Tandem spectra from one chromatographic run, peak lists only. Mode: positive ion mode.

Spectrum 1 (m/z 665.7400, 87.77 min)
609.5119=1000
647.8826=543
646.9249=431
648.8319=229
608.5809=215
353.4358=113
553.4709=106
607.7358=81
552.5438=72
630.6519=62
610.4794=40
605.6024=37
649.6547=37

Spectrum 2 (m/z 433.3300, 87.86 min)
98.9842=1000
210.9496=288
208.9527=240
320.9188=43
322.9162=41
212.9463=34
149.0226=13
172.9753=13
123.1161=12

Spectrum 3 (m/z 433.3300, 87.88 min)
320.9285=1000
322.9315=827
289.1076=303
415.4937=260
275.1360=246
416.2983=190
127.0024=137
141.0999=131
293.1989=116
318.8943=110
210.9410=95
375.2466=93
208.9961=88
321.8985=71
85.0873=71
307.2218=69
324.0070=62
345.2594=54

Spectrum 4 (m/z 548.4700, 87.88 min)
133.0854=1000
106.8956=769
253.3178=723
305.1395=698
120.9995=635
237.8349=630
280.8247=626
222.0158=578
544.4786=577
112.1249=554
195.1850=544

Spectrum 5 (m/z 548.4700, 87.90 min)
530.5358=1000
531.4294=663
475.5150=601
488.4773=198
490.5291=136
471.3099=104
539.7352=98
306.2231=90
512.5199=79
362.3927=75
487.3905=74
485.2078=71
459.9355=70
329.7816=68
474.7173=64
502.4892=64
380.3299=63
399.3841=62

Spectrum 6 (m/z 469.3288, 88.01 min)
329.1526=1000
452.3229=597
451.3626=493
409.4088=311
411.2607=172

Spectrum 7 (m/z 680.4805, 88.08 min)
663.6548=1000
662.5292=960
593.6970=327
624.5348=283
606.6167=202
644.6317=186
594.9730=177
622.5394=177
635.1647=133
617.7374=112
645.6688=111
604.5566=106
620.4929=83
636.5730=79
560.1945=77
646.5571=77
280.3307=75
623.9219=75

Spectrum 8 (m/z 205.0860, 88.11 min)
149.1439=1000
187.1171=645
164.0394=243
163.2014=188
187.9795=146
145.1555=140
143.1850=101
157.1885=85
84.0657=77
147.0754=48
194.0960=29
177.1631=27

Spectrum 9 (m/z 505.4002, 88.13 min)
487.4612=1000
445.3909=205
496.8936=179
431.3804=129
469.4412=108
417.2578=101
281.0905=88
421.1791=84
488.3942=72
477.5207=71
446.2841=64
447.3061=60
461.2835=59
427.2651=59
489.1678=58
283.0532=55
420.2979=54
343.1335=53

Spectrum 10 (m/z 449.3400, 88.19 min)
431.4323=1000
290.2525=620
141.0833=429
291.3077=391
142.1147=383
389.3990=271
433.2020=225
289.3548=210
432.3779=205
391.3945=162
309.3149=157
308.2869=135
403.3913=93
413.4421=90
405.2261=82
84.9869=82
393.2944=73
407.8535=59

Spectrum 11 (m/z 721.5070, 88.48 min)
703.7510=1000
661.6786=581
704.5605=579
595.3509=544
703.0533=512
705.5491=500
647.5924=282
580.6090=281
663.5708=264
685.5601=254
597.5316=248
637.4417=213
677.6042=184
433.4613=166
521.4172=153
670.9529=152
184.0748=151
591.7100=149

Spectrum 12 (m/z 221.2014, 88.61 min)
221.2009=1000
160.9263=11
179.1060=6
165.0540=6

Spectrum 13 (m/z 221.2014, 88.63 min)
203.1957=1000
165.0813=177
177.1962=157
204.0185=115
122.9659=100
179.1714=89
180.1888=82
163.1182=61
133.0764=54
150.8144=50
121.1411=41
159.1511=34
148.9166=33
56.9246=27
155.1219=27
157.1682=24
161.1686=19
99.0741=18

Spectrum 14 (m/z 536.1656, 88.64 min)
299.0615=1000
281.0509=555
149.0447=501
415.0362=452
344.9760=191
476.8698=163
359.0284=150
167.0553=148
417.8569=131
221.0840=102
223.0633=98
341.0174=85
239.0945=66
320.9191=49
326.9651=36
225.0425=34
503.1052=34
358.8442=33

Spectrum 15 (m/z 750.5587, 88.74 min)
732.5679=1000
364.3634=826
626.6632=517
390.4179=384
387.2345=261
690.7382=238
733.7238=227
392.3950=221
609.6818=216
714.8823=208
692.8296=165
672.6906=163
707.5848=156
588.6901=151
708.2721=151
663.3459=149
535.6139=148
665.4766=148

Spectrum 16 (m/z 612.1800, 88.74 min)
357.0673=1000
355.0697=574
285.0096=418
356.0702=388
149.0449=365
287.0065=345
221.0840=323
299.0616=245
239.0946=238
301.0584=202
286.0095=201
402.9822=189
223.0806=158
281.0514=151
420.9930=121
167.0552=116
417.0340=114
241.0915=105

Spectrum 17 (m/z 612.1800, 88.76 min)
357.0919=1000
355.0806=531
356.1409=385
595.3896=111
593.7708=92
579.2681=79
373.0942=62
594.5634=47
221.0931=40
281.1334=40
527.2410=34
283.1237=33
372.1747=33
282.0976=29
371.2386=26
223.0412=24
415.1226=20
552.4527=19

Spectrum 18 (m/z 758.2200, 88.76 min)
184.0732=1000
299.0616=247
359.0284=165
415.0364=154
281.0509=151
355.0699=145
149.0448=123
429.0882=92
221.0840=87
341.0176=73
225.0427=69
239.0945=57
503.1075=36
167.0553=28
344.9776=24
295.1030=20
285.0093=13
475.0015=13

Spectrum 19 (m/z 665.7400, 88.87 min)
665.7360=1000
352.3935=518
353.3968=226
647.7259=153
646.7214=134
356.3885=58
357.3915=27
338.3780=26
339.3823=11

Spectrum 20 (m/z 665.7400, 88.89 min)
609.5337=1000
647.8654=619
646.8849=394
608.5137=245
648.8024=231
553.5027=117
630.6509=73
552.5298=50
605.5732=45
551.7645=32
607.6438=32

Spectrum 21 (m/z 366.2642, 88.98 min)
348.3448=1000
306.2235=383
349.2721=377
250.1319=170
323.2259=144
277.2173=118
357.3602=107
240.2603=98
210.1690=92
279.2537=71
331.7300=68
292.2908=68
123.1465=65
305.2118=61
131.0512=55
322.2365=55
331.0830=51
143.1380=51

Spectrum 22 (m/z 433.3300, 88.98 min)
98.9842=1000
210.9498=293
208.9528=222
320.9181=50
433.3304=40
212.9462=36
322.9166=35
149.0234=13
109.1010=13

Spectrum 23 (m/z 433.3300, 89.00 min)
320.9451=1000
322.9471=841
289.1410=386
415.3799=343
275.1308=341
141.0637=225
416.3076=223
319.1431=170
127.0776=145
210.9437=103
321.9750=90
307.3192=83
208.9579=79
293.1396=75
397.3196=68
323.9788=62
345.1503=56
154.1490=55

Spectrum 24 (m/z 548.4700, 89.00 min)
120.9955=1000
133.0861=656
244.9629=640
141.0984=587
477.0275=548
465.2032=546
360.3629=503
150.0159=487
446.5210=457
123.0906=455
313.0229=444

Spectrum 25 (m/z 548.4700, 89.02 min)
531.5583=1000
530.5952=751
475.5197=670
489.5186=262
379.3148=132
539.9160=117
488.5129=115
512.5529=105
490.4449=98
461.2832=90
532.3327=88
362.3442=73
492.5813=64
306.2353=63
506.3016=62
380.3636=61
491.6006=61
425.3691=60

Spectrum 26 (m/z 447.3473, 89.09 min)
289.1145=1000
141.0930=563
307.1635=282
85.0839=109
99.0810=104
431.2315=90
149.0082=46
287.7234=24
429.3415=22
289.9741=16
286.7438=15
430.3441=12

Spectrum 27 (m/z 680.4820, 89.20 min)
662.5549=1000
663.5909=679
624.5430=166
593.6932=164
622.6937=107
620.6320=103
623.4899=86
644.7263=83
651.1298=69
653.7117=64
554.6339=63
636.6672=63
645.7097=63
568.3961=59
472.3175=55
581.6505=52
646.7060=52
606.6566=50

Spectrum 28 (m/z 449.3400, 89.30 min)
431.3678=1000
291.1990=600
290.1336=498
142.0812=409
432.3528=243
391.4212=236
309.1882=201
289.1203=182
389.3504=174
433.1931=145
308.2360=122
143.1173=101
307.2249=90
413.5058=79
393.1803=78
99.1142=75
375.4229=64
390.2231=61

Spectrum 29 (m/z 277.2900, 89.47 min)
146.1608=1000
132.1065=314
259.2403=137
203.1790=50
221.2182=47
235.2796=40
260.0934=19
249.3109=17
219.1671=16
231.2441=15
189.1968=14
234.2361=14
165.1772=11
241.2755=10

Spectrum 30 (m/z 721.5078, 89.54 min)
661.7462=1000
704.6895=989
703.8319=950
703.0942=836
595.5389=600
597.6699=511
705.6715=359
647.5856=334
184.1146=306
533.5470=297
663.7336=270
606.9718=224
575.5670=217
356.9561=208
550.7144=189
645.4497=174
685.6239=174
633.5780=170

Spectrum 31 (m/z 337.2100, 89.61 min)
109.1009=1000
319.2641=632
121.1020=625
137.0953=596
135.1158=537
123.0798=514
149.1335=504
249.1462=478
137.1321=457
97.1015=456
95.0851=455
184.1591=396
106.8934=387
182.1910=368
91.9788=357
183.1953=338
237.2988=324
92.0866=292

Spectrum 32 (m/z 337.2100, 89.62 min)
319.3546=1000
301.3742=198
277.2396=173
279.2668=152
263.2468=111
237.2013=90
235.2193=62
179.1750=59
181.1199=57
295.2625=57
291.3130=56
151.1255=50
261.2487=49
293.3582=48
266.1753=44
191.2129=44
221.1886=42
137.1434=40

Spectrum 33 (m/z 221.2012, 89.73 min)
221.2008=1000
160.9263=10
165.0539=5
193.1219=5

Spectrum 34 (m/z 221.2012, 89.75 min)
203.1286=1000
165.1296=212
161.1600=164
179.2227=152
151.1618=78
193.2419=68
204.1820=62
109.0880=59
133.1563=51
191.8445=35
115.0908=35
153.1028=35
105.0977=33
177.1634=31
136.1339=30
162.0292=29
135.1297=23
111.0408=22

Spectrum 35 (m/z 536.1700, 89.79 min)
299.0615=1000
281.0509=588
415.0361=552
149.0447=412
476.8697=233
359.0283=144
344.9760=129
167.0553=122
417.8567=103
503.1065=99
221.0840=95
223.0632=93
341.0172=72
239.0944=62
320.9189=46
326.9653=29
451.8626=28
297.0822=26

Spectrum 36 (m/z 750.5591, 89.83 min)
732.7582=1000
364.3391=742
390.4077=712
626.6925=539
392.4566=348
665.5166=302
663.4811=299
733.6702=296
387.1665=269
690.5651=206
691.7223=178
517.8906=151
722.8193=144
715.5612=140
609.5814=126
672.6926=122
687.8062=114
712.9730=108

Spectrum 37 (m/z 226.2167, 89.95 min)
166.0978=1000
167.1634=878
208.1992=355
141.1284=288
209.1960=146
168.1942=78
184.2258=64
155.1835=62
72.0966=58
164.0862=46
169.1772=33
185.0523=28
127.1430=28
180.1997=22
165.2067=19
194.2254=16
142.1313=15
190.2100=14

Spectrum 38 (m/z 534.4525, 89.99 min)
516.4957=1000
517.3329=584
474.5315=371
498.6684=161
499.4568=133
488.5338=126
476.2213=123
385.3214=122
446.4362=115
449.0371=114
475.4344=106
490.3038=85
436.5301=84
343.3132=80
489.5151=74
456.5130=73
493.1465=63
255.1190=56

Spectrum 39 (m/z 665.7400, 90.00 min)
665.7356=1000
352.3932=495
353.3966=229
647.7252=148
646.7206=127
356.3879=59
357.3912=27
338.3775=23
339.3811=10

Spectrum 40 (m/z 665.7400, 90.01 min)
609.4731=1000
647.7830=397
646.8737=298
608.5100=198
648.7892=183
553.4175=117
353.4318=96
630.6951=78
610.4451=44
607.6708=43
552.4440=35

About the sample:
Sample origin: Homo sapiens
Mass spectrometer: LTQ Orbitrap Velos
Time: 48 h
Method: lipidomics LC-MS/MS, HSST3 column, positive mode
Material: primary lung fibroblasts
Treatment: mock infection (control)
Study: Primary human fibroblasts Lipidome response to an icMERS coronavirus (GNPS)
